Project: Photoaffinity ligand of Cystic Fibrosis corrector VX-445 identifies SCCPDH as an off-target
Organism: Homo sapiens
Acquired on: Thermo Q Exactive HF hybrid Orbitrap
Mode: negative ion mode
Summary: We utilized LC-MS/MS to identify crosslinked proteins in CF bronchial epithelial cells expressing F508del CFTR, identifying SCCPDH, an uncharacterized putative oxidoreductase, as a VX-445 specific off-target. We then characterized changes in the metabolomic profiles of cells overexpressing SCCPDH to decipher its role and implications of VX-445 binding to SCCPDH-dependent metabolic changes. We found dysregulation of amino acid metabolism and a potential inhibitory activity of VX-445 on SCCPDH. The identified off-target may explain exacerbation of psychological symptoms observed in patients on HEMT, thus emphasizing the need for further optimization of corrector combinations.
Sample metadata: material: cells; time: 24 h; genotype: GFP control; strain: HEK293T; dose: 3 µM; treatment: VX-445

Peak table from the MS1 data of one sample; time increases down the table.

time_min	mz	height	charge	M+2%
6.31	217.048	1.9e5	1	31
6.31	244.067	3.3e4	-	-
6.31	326.904	2.1e4	-	-
6.31	132.867	1.3e5	-	-
6.33	132.867	1.3e5	-	-
6.33	157.011	2.7e4	-	-
6.33	134.864	7.4e4	-	-
6.33	136.862	3.8e4	-	-
6.35	192.928	2.3e4	-	-
6.38	190.928	5.5e4	-	-
6.41	235.926	6.9e4	-	-
6.45	102.957	3.2e4	-	-
6.48	179.056	2.0e5	1	-
6.49	217.030	5.4e4	-	-
6.49	242.052	4.7e4	-	-
6.49	161.045	2.5e4	-	-
6.50	215.033	1.7e5	-	-
6.50	225.061	1.6e5	-	-
6.50	71.014	2.7e4	-	-
6.50	164.956	2.6e4	-	-
6.51	119.034	3.0e4	-	-
6.51	269.088	3.4e4	-	-
6.51	293.049	3.2e4	-	-
6.61	514.673	6.5e4	2	-
6.61	144.923	3.4e4	-	-
6.62	278.989	2.4e4	-	-
6.63	211.001	1.4e5	-	-
6.69	261.073	3.0e4	-	-
6.69	136.862	2.5e4	-	-
6.73	115.920	4.2e4	-	-
6.74	245.043	2.5e4	-	-
6.76	129.975	4.6e4	-	-
6.83	303.084	1.4e5	1	-
6.83	299.098	2.4e4	-	-
6.84	325.065	5.4e4	1	-
6.84	285.073	2.9e4	-	-
6.86	146.965	6.3e4	-	-
6.87	302.099	2.7e4	-	-
6.89	334.025	2.5e4	-	-
6.90	266.037	3.2e4	-	-
6.90	188.020	2.4e4	-	-
6.90	198.049	2.0e5	-	-
6.90	215.040	4.5e4	-	-
6.91	351.101	4.4e4	-	-
6.92	436.165	4.6e4	1	-
6.94	545.253	3.6e4	-	-
6.95	171.946	3.8e4	-	-
6.95	108.012	1.7e5	-	-
6.95	112.051	1.2e5	-	-
6.95	100.933	8.4e4	-	-
6.95	676.323	3.1e4	1	-
6.95	173.926	2.8e4	-	-
6.96	654.341	6.7e4	-	-
6.97	261.132	1.7e5	1	-
6.97	916.482	2.3e4	-	-
6.98	785.412	4.5e4	1	-
6.98	339.009	2.7e4	-	-
6.98	208.072	2.5e4	-	-
6.98	700.347	2.1e4	-	-
6.98	392.201	8.0e4	-	-
6.98	131.058	4.0e4	-	-
6.98	387.026	2.2e4	-	-
6.99	261.064	3.9e4	-	-
6.99	523.271	3.7e4	-	-
6.99	84.009	2.8e4	-	-
6.99	239.082	2.3e4	-	-
6.99	763.362	2.2e4	-	-
7.00	226.083	1.2e5	-	-
7.00	136.862	2.8e4	-	-
7.00	112.051	1.7e5	1	-
7.00	131.065	1.4e5	1	-
7.00	105.019	3.8e4	-	-
7.01	188.998	2.5e4	-	-
7.01	423.008	2.2e4	-	-
7.01	337.029	2.2e4	-	-
7.02	437.023	2.3e4	-	-
7.02	117.019	2.3e4	-	-
7.02	124.007	5.7e4	-	-
7.02	274.974	5.1e4	-	-
7.02	308.998	3.4e4	-	-
7.02	273.017	3.3e4	-	-
7.02	226.995	3.2e4	-	-
7.02	289.068	2.6e4	-	-
7.02	766.334	2.2e4	-	-
7.02	391.001	2.2e4	-	-
7.02	635.264	4.3e4	-	-
7.02	337.044	3.9e4	-	-
7.02	138.970	2.7e4	-	-
7.03	134.864	6.8e4	-	-
7.03	136.862	3.9e4	-	-
7.03	526.176	2.7e4	-	-
7.03	504.194	2.2e4	-	-
7.03	187.941	1.6e5	-	-
7.03	133.013	1.2e5	-	-
7.03	235.003	6.8e4	-	-
7.03	285.001	4.5e4	-	-
7.03	94.995	4.2e4	-	-
7.03	368.161	2.7e4	-	-
7.03	186.933	2.7e4	-	-
7.03	115.003	2.5e4	-	-
7.04	373.124	4.3e4	-	-
7.04	238.091	2.2e4	-	-
7.04	116.928	2.2e5	-	-
7.04	132.867	1.2e5	-	-
7.04	242.055	6.4e4	-	-
7.04	128.996	2.8e4	-	-
7.04	192.989	2.4e4	-	-
7.04	390.143	2.3e4	-	-
7.05	191.019	5.1e4	-	-
7.05	220.988	5.0e4	-	-
7.05	209.004	3.1e4	-	-
7.05	188.941	2.7e4	-	-
7.05	128.035	2.6e4	-	-
7.05	431.016	2.6e4	-	-
7.05	405.017	2.4e4	-	-
7.05	249.019	2.3e4	-	-
7.05	360.072	7.1e4	-	-
7.05	185.006	5.3e4	-	-
7.05	485.117	4.7e4	-	-
7.05	390.870	2.8e4	1	-
7.05	378.020	2.7e4	-	-
7.05	153.000	2.6e4	-	-
7.05	103.003	2.2e4	-	-
7.05	187.941	1.9e5	-	-
7.05	264.037	1.1e5	-	-
7.05	92.996	1.0e5	-	-
7.05	202.997	1.0e5	-	-
7.05	138.984	8.1e4	-	-
7.05	134.865	4.8e4	-	-
7.05	217.013	4.2e4	-	-
7.05	229.937	3.7e4	-	-
7.05	611.224	2.5e4	-	-
7.05	331.023	2.4e4	-	-
7.05	465.018	2.1e4	-	-
7.06	287.052	1.8e5	1	-
7.06	232.932	8.2e4	1	-
7.06	267.010	4.7e4	-	-
7.06	176.998	4.2e4	-	-
7.06	173.980	3.1e4	-	-
7.06	367.004	2.9e4	-	-
7.06	381.019	2.7e4	-	-
7.06	350.088	2.5e4	-	-
7.06	250.998	2.1e4	-	-
7.06	252.994	3.8e4	-	-
7.06	597.111	3.3e4	-	-
7.06	224.978	2.8e4	-	-
7.06	334.998	2.5e4	-	-
7.06	136.862	2.3e4	-	-
7.07	399.010	3.0e4	-	-
7.07	475.190	2.4e4	-	-
7.07	371.066	7.9e4	1	-
7.07	317.007	3.7e4	-	-
7.07	497.173	3.3e4	-	-
7.07	299.016	3.2e4	-	-
7.07	376.029	2.7e4	-	-
7.08	251.913	8.2e4	-	-
7.08	190.951	6.0e4	-	-
7.08	193.907	5.2e4	-	-
7.08	472.064	4.0e4	-	-
7.08	178.884	3.7e4	-	-
7.08	302.052	1.0e5	1	-
7.08	188.981	4.2e4	-	-
7.08	398.011	2.2e4	-	-
7.09	334.971	5.3e4	-	-
7.09	305.079	3.3e4	-	-
7.09	244.960	1.7e5	-	-
7.09	210.910	9.0e4	-	-
7.09	356.953	7.6e4	-	-
7.09	208.962	2.9e4	-	-
7.09	378.934	5.2e4	-	-
7.09	483.059	3.1e4	-	-
7.09	468.945	3.0e4	-	-
7.10	106.041	3.7e4	-	-
7.10	490.927	2.7e4	-	-
7.11	230.944	2.6e4	-	-
7.12	178.972	8.4e4	-	-
7.12	312.947	3.2e4	-	-
7.12	217.119	3.7e4	-	-
7.16	485.202	2.5e4	-	-
7.16	196.072	2.2e4	-	-
7.19	373.209	1.9e5	1	-
7.19	434.215	2.5e4	1	-
7.20	136.862	2.4e4	-	-
7.20	409.186	2.8e4	-	-
7.23	127.051	8.6e4	-	-
7.27	146.965	6.9e4	-	-
7.27	374.094	6.4e4	-	-
7.27	252.025	5.6e4	-	-
7.27	192.033	3.9e4	-	-
7.27	171.077	2.4e4	-	-
7.28	203.028	2.1e5	-	-
7.28	347.075	4.2e4	-	-
7.29	430.157	1.1e5	1	-
7.29	231.098	1.7e5	1	-
7.29	215.103	5.4e4	-	-
7.30	176.009	6.8e4	-	-
7.30	200.973	4.2e4	-	-
7.30	468.199	2.5e4	-	-
7.30	105.019	2.1e4	-	-
7.31	256.985	4.2e4	-	-
7.31	238.010	6.7e4	-	-
7.31	241.010	4.0e4	-	-
7.31	337.034	2.8e4	-	-
7.31	240.021	2.7e4	-	-
7.31	349.013	2.7e4	-	-
7.31	553.128	2.3e4	-	-
7.32	159.077	4.7e4	-	-
7.32	235.003	4.6e4	-	-
7.32	373.010	3.7e4	-	-
7.32	323.013	3.7e4	-	-
7.32	468.119	3.5e4	-	-
7.32	333.018	2.5e4	-	-
7.32	276.991	2.4e4	-	-
7.32	244.099	2.3e4	-	-
7.32	180.989	2.3e4	-	-
7.32	203.028	1.9e5	-	-
7.32	202.997	1.0e5	-	-
7.32	260.095	8.8e4	1	-
7.32	304.079	7.9e4	-	-
7.32	245.095	7.6e4	-	-
7.32	72.009	6.8e4	-	-
7.32	259.979	6.3e4	-	-
7.32	185.006	5.3e4	-	-
7.32	176.998	4.4e4	-	-
7.32	332.032	4.3e4	-	-
7.32	216.028	4.3e4	-	-
7.32	410.087	4.2e4	-	-
7.32	230.043	3.5e4	-	-
7.32	259.982	3.4e4	-	-
7.32	152.996	3.2e4	-	-
7.32	412.087	3.2e4	-	-
7.32	146.987	3.1e4	-	-
7.32	194.988	2.7e4	-	-
7.32	383.015	2.6e4	-	-
7.32	178.006	2.5e4	-	-
7.32	305.023	2.4e4	-	-
7.32	136.862	2.4e4	-	-
7.32	162.998	2.4e4	-	-
7.32	379.050	2.2e4	-	-
7.33	96.970	1.5e5	-	-
7.33	237.109	9.8e4	-	-
7.33	119.047	4.5e4	-	-
7.33	302.021	4.0e4	-	-
7.33	327.005	3.6e4	-	-
7.33	331.022	2.2e4	-	-
7.33	389.006	2.1e4	-	-
7.33	223.020	2.1e4	-	-
7.33	378.037	1.4e5	1	-
7.33	400.131	6.0e4	-	-
7.33	409.079	3.4e4	-	-
7.33	299.016	3.1e4	-	-
7.33	217.013	3.1e4	-	-
7.33	399.010	2.6e4	-	-
7.33	103.003	2.2e4	-	-
7.34	133.013	2.1e5	-	-
7.34	290.021	1.3e5	-	-
7.34	120.054	8.0e4	-	-
7.34	130.992	3.7e4	-	-
7.34	317.007	3.4e4	-	-
7.34	286.026	3.3e4	-	-
7.34	334.998	2.4e4	-	-
7.34	326.061	2.3e4	-	-
7.34	207.947	2.1e4	-	-
7.34	291.007	4.5e4	-	-
7.34	355.020	3.4e4	-	-
7.34	304.984	3.1e4	-	-
7.34	220.988	3.1e4	-	-
7.34	381.019	2.5e4	-	-
7.34	455.014	2.5e4	-	-
7.34	327.079	9.0e4	-	-
7.34	144.991	4.9e4	-	-
7.34	99.926	3.8e4	-	-
7.34	115.003	3.2e4	-	-
7.34	367.004	2.8e4	-	-
7.34	401.005	2.6e4	-	-
7.35	173.093	2.2e5	1	-
7.35	90.010	5.4e4	-	-
7.35	182.057	4.2e4	-	-
7.35	341.004	3.8e4	-	-
7.35	275.065	3.3e4	-	-
7.35	336.993	2.4e4	-	-
7.35	269.006	2.2e4	-	-
7.35	100.933	9.5e4	-	-
7.35	351.009	2.8e4	-	-
7.35	319.002	2.7e4	-	-
7.36	903.466	6.0e4	1	-
7.36	267.010	4.2e4	-	-
7.36	286.996	2.4e4	-	-
7.36	154.992	2.3e4	-	-
7.36	433.012	2.4e4	-	-
7.37	358.136	2.1e5	-	-
7.37	203.103	4.9e4	-	-
7.38	903.968	5.3e4	-	-
7.38	239.077	6.6e4	-	-
7.38	359.139	2.9e4	-	-
7.39	149.045	2.6e4	-	-
7.40	277.051	6.5e4	-	-
7.40	127.000	2.9e4	-	-
7.40	302.073	9.6e4	-	-
7.41	275.054	2.0e5	-	-
7.41	117.928	3.8e4	-	-
7.41	229.937	2.6e4	-	-
7.41	301.012	2.2e4	-	-
7.41	186.038	1.9e5	-	-
7.41	243.099	1.5e5	1	-
7.41	217.976	2.2e4	-	-
7.42	232.932	5.8e4	1	-
7.42	390.870	2.7e4	-	-
7.42	153.000	2.5e4	-	-
7.42	260.958	8.8e4	-	-
7.42	254.026	2.6e4	-	-
7.44	133.014	2.2e5	1	-
7.44	135.029	1.5e5	-	-
7.44	112.040	1.3e5	-	-
7.44	190.018	1.2e5	-	-
7.44	187.941	1.2e5	-	-
7.44	431.016	2.4e4	-	-
7.44	321.049	7.5e4	1	-
7.44	191.019	3.5e4	-	-
7.44	252.994	2.9e4	-	-
7.44	216.087	2.4e4	-	-
7.45	138.984	1.4e5	-	-
7.45	219.955	2.6e4	-	-
7.45	285.001	3.2e4	-	-
7.46	188.981	3.1e4	-	-
7.47	303.055	7.2e4	-	-
7.47	347.075	3.3e4	-	-
7.47	343.048	4.1e4	-	-
7.48	240.051	9.0e4	1	-
7.48	410.032	6.0e4	1	-
7.48	364.027	3.4e4	-	-
7.48	374.094	3.0e4	1	-
7.48	110.024	4.4e4	-	-
7.48	462.004	2.8e4	-	-
7.48	432.014	2.5e4	-	-
7.48	357.104	2.3e4	-	-
7.50	663.116	3.6e4	-	-
7.51	419.988	3.2e4	-	-
7.51	194.012	3.2e4	-	-
7.53	440.021	3.0e4	-	-
7.55	290.088	4.3e4	-	-
7.58	211.001	5.0e4	-	-
7.62	229.083	3.1e4	-	-
7.64	106.041	6.7e4	-	-
7.66	164.956	2.2e4	-	-
7.68	129.975	2.3e4	-	-
7.71	455.102	2.8e4	1	-
7.72	387.115	1.4e5	-	-
7.72	341.109	3.8e4	-	-
7.72	404.105	4.7e4	1	-
7.73	377.086	5.5e4	1	32
7.73	146.965	4.9e4	-	-
7.73	388.118	2.2e4	-	-
7.73	164.038	3.5e4	-	-
7.74	213.049	3.0e4	-	-
7.77	236.015	3.9e4	-	-
7.77	127.051	2.5e4	-	-
7.77	231.023	5.2e4	-	-
7.78	214.033	4.3e4	-	-
7.78	104.035	8.5e4	-	-
7.79	168.027	8.0e4	-	-
7.79	488.162	4.9e4	-	-
7.80	133.013	1.4e5	1	-
7.80	185.006	3.6e4	-	-
7.80	452.171	2.9e4	-	-
7.80	367.004	2.4e4	-	-
7.81	153.000	3.2e4	-	-
7.81	337.063	2.1e5	1	-
7.81	245.971	1.0e5	-	-
7.81	183.970	5.7e4	-	-
7.81	359.045	4.8e4	1	-
7.81	369.000	4.3e4	-	-
7.81	435.040	3.7e4	-	-
7.81	287.987	2.7e4	1	-
7.81	371.001	2.4e4	-	-
7.81	293.099	6.4e4	1	-
7.81	420.199	4.4e4	1	-
7.81	484.116	3.8e4	1	-
7.81	244.023	3.8e4	-	-
7.81	349.019	3.4e4	-	-
7.82	347.018	6.8e4	-	-
7.82	506.098	4.0e4	1	-
7.82	220.988	3.2e4	-	-
7.82	129.019	2.3e4	-	-
7.82	266.005	8.7e4	1	-
7.82	202.997	5.1e4	-	-
7.82	316.084	4.7e4	1	-
7.82	346.011	4.6e4	-	-
7.82	317.007	2.5e4	-	-
7.82	349.013	2.4e4	-	-
7.83	286.974	1.1e5	1	-
7.83	191.019	7.3e4	-	-
7.83	147.042	3.7e4	-	-
7.83	116.928	1.4e5	-	-
7.83	129.038	7.0e4	-	-
7.83	285.001	2.8e4	-	-
7.84	106.041	1.0e5	-	-
7.84	170.990	8.3e4	-	-
7.84	331.046	3.6e4	-	-
7.84	232.932	2.4e4	-	-
